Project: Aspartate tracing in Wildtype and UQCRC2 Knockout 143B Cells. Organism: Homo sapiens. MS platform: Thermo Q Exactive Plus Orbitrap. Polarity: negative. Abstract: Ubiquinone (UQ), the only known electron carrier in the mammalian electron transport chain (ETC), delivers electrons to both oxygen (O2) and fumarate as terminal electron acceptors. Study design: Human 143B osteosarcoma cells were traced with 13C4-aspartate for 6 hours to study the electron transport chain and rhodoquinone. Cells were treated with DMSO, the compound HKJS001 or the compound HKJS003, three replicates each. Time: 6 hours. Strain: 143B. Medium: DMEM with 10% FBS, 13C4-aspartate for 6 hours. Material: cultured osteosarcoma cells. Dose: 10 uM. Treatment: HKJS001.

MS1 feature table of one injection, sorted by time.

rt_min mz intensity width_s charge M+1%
7.41 105.033 3.6e4 19 - -
7.41 127.014 3.4e4 79 - -
7.41 204.912 3.3e4 35 - -
7.41 211.169 3.2e4 31 - -
7.41 201.149 3.0e4 6 - -
7.43 111.019 1.6e5 10 - -
7.43 206.046 9.4e4 41 - -
7.43 233.077 4.3e4 12 - -
7.43 108.020 4.3e4 10 - -
7.43 122.966 3.8e4 36 - -
7.43 166.061 3.0e4 6 - -
7.43 361.007 6.3e4 19 - -
7.45 157.113 2.7e4 6 - -
7.46 366.108 2.9e4 13 - -
7.48 287.052 1.6e5 17 - -
7.48 125.899 4.2e4 9 - -
7.48 144.065 3.4e4 47 - -
7.48 186.084 2.7e4 17 - -
7.48 201.087 2.5e4 15 - -
7.48 282.033 2.4e4 16 - -
7.50 101.023 2.1e5 32 - -
7.50 115.039 2.1e5 10 - -
7.50 113.023 1.2e5 31 - -
7.50 71.012 8.5e4 26 - -
7.50 117.927 6.3e4 108 - -
7.50 283.029 5.9e4 18 - -
7.50 239.003 4.4e4 18 - -
7.50 105.044 4.3e4 7 - -
7.50 153.016 4.0e4 13 - -
7.50 126.055 3.7e4 182 - -
7.50 107.933 2.8e4 34 - -
7.50 138.055 2.6e4 12 - -
7.50 308.098 2.5e4 10 - -
7.50 184.061 2.5e4 15 - -
7.50 322.082 2.4e4 15 - -
7.51 367.104 1.1e5 13 1 13
7.51 323.079 7.9e4 13 1 17
7.53 102.055 1.4e5 135 - -
7.53 157.129 7.0e4 15 - -
7.53 328.058 3.0e4 40 - -
7.53 153.054 2.7e4 19 - -
7.53 288.055 2.5e4 16 - -
7.53 157.186 2.3e4 17 - -
7.55 78.958 1.2e5 170 - -
7.55 246.046 8.2e4 13 1 23
7.55 242.051 6.4e4 19 - -
7.55 224.044 2.8e4 34 - -
7.55 97.064 2.6e4 13 - -
7.55 141.018 2.4e4 36 - -
7.58 98.023 1.8e5 9 - -
7.58 107.049 1.2e5 46 - -
7.58 162.959 5.7e4 9 - -
7.58 143.034 5.2e4 34 - -
7.58 187.106 2.6e4 12 - -
7.58 99.080 2.4e4 17 - -
7.58 243.098 2.4e4 7 - -
7.60 267.025 4.4e4 13 - -
7.60 253.092 4.3e4 15 - -
7.60 91.930 3.8e4 35 - -
7.60 99.924 3.1e4 48 - -
7.60 286.013 2.9e4 35 - -
7.60 305.044 1.3e5 22 - -
7.62 118.040 6.3e4 7 - -
7.62 180.957 6.2e4 34 - -
7.62 157.129 6.2e4 13 - -
7.62 163.061 5.8e4 42 - -
7.62 92.024 4.6e4 16 - -
7.62 150.066 4.5e4 19 - -
7.62 189.076 4.2e4 10 - -
7.62 114.935 3.3e4 48 - -
7.62 214.188 3.0e4 19 - -
7.62 175.061 2.9e4 10 - -
7.62 156.138 2.6e4 34 - -
7.65 74.992 1.2e5 42 - -
7.65 90.932 1.0e5 50 - -
7.65 211.000 9.6e4 13 - -
7.65 157.115 6.3e4 28 - -
7.65 157.117 3.9e4 6 - -
7.65 133.065 3.8e4 45 - -
7.65 105.033 3.7e4 23 - -
7.65 123.080 3.3e4 25 - -
7.65 173.045 3.2e4 13 - -
7.65 132.983 3.2e4 38 - -
7.65 328.925 2.9e4 104 - -
7.65 239.871 2.9e4 12 - -
7.65 167.020 2.9e4 10 - -
7.65 369.120 4.6e4 9 1 14
7.67 139.006 7.6e4 15 - -
7.67 192.050 3.9e4 16 - -
7.67 198.953 3.3e4 115 - -
7.67 320.092 2.7e4 14 - -
7.67 137.939 2.7e4 9 - -
7.67 312.011 2.5e4 34 - -
7.70 371.136 5.8e4 14 1 15
7.70 194.939 4.9e4 42 - -
7.70 134.959 4.9e4 39 - -
7.70 252.066 4.0e4 13 - -
7.70 264.037 3.0e4 13 - -
7.70 93.000 2.8e4 9 - -
7.70 76.990 2.5e4 12 - -
7.72 203.053 1.0e5 10 - -
7.72 221.051 4.0e4 10 - -
7.72 243.046 2.5e4 10 - -
7.75 153.054 3.0e4 13 - -
7.75 79.956 2.9e4 15 - -
7.75 243.033 2.5e4 12 - -
7.77 255.822 9.0e4 5 - -
7.77 108.020 3.7e4 9 - -
7.77 194.058 3.5e4 10 - -
7.77 133.086 2.8e4 29 - -
7.77 297.822 2.4e4 4 - -
7.77 257.819 7.2e4 6 - -
7.77 259.816 2.7e4 4 - -
7.79 169.833 2.2e5 9 - -
7.79 167.836 1.7e5 9 - -
7.79 171.830 1.2e5 10 - -
7.79 137.023 3.6e4 10 - -
7.79 226.009 2.7e4 6 - -
7.79 221.842 2.6e4 4 - -
7.80 224.012 5.4e4 6 - -
7.82 92.927 1.8e5 6 - -
7.82 152.071 3.1e4 9 - -
7.82 184.097 3.0e4 20 - -
7.82 99.019 2.7e4 25 - -
7.84 210.931 2.2e5 14 - -
7.84 202.071 1.5e5 10 - -
7.84 201.801 6.2e4 13 - -
7.84 288.909 5.2e4 13 - -
7.84 159.844 4.3e4 10 - -
7.84 130.888 4.0e4 6 - -
7.84 233.924 3.3e4 12 - -
7.84 95.024 3.0e4 10 - -
7.84 154.927 2.9e4 10 - -
7.84 276.931 2.9e4 6 - -
7.84 193.815 2.8e4 6 - -
7.84 138.859 2.4e4 6 - -
7.85 348.087 5.2e4 9 - -
7.87 94.924 2.2e5 22 - -
7.87 285.045 1.6e5 8 - -
7.87 286.912 9.1e4 13 - -
7.87 312.908 5.9e4 7 1 24
7.87 161.841 5.8e4 29 - -
7.87 134.895 4.8e4 6 - -
7.87 284.049 4.7e4 7 - -
7.87 202.082 3.5e4 10 - -
7.87 155.864 3.4e4 13 - -
7.87 228.964 3.1e4 6 - -
7.87 239.128 2.7e4 4 - -
7.87 273.120 9.5e4 11 1 19
7.87 363.023 4.6e4 16 1 18
7.89 78.958 2.4e5 17 - -
7.89 248.918 1.2e5 16 - -
7.89 213.970 8.5e4 22 - -
7.89 280.103 8.0e4 9 - -
7.89 175.996 7.7e4 23 - -
7.89 215.055 4.3e4 13 - -
7.89 276.057 3.8e4 19 - -
7.89 137.096 3.4e4 9 - -
7.89 149.060 2.9e4 16 - -
7.89 378.098 2.4e4 13 - -
7.89 229.071 2.3e4 20 - -
7.90 290.088 2.3e5 10 1 12
7.90 369.120 3.5e4 9 - -
7.90 563.115 2.4e4 20 - -
7.91 246.921 1.7e5 13 - -
7.91 248.054 1.5e5 32 - -
7.91 245.114 1.0e5 10 - -
7.91 211.973 8.5e4 23 - -
7.91 664.117 7.4e4 13 - -
7.91 326.064 6.3e4 7 - -
7.91 114.029 4.6e4 13 - -
7.91 161.056 4.3e4 12 - -
7.91 364.118 3.6e4 13 - -
7.91 218.103 3.3e4 13 - -
7.91 160.060 3.1e4 9 - -
7.91 294.179 3.1e4 27 - -
7.91 248.071 3.0e4 12 - -
7.91 94.992 2.7e4 54 - -
7.92 428.215 7.8e4 11 1 17
7.92 417.179 7.6e4 28 1 27
7.92 503.160 4.8e4 19 - -
7.92 409.986 2.3e4 22 - -
7.94 277.051 1.5e5 17 - -
7.94 176.008 1.5e5 17 - -
7.94 295.055 1.0e5 17 1 20
7.94 176.055 9.7e4 14 - -
7.94 164.835 9.3e4 7 - -
7.94 354.072 8.6e4 22 1 10
7.94 210.944 6.3e4 16 - -
7.94 175.071 5.3e4 13 - -
7.94 178.005 5.2e4 19 - -
7.94 211.133 4.8e4 14 - -
7.94 149.044 4.5e4 20 - -
7.94 136.039 4.2e4 14 - -
7.94 561.118 4.1e4 10 - -
7.94 189.076 3.8e4 10 - -
7.94 242.103 3.5e4 14 - -
7.94 331.072 3.1e4 17 - -
7.94 330.165 2.9e4 26 - -
7.94 288.120 1.3e5 11 - -
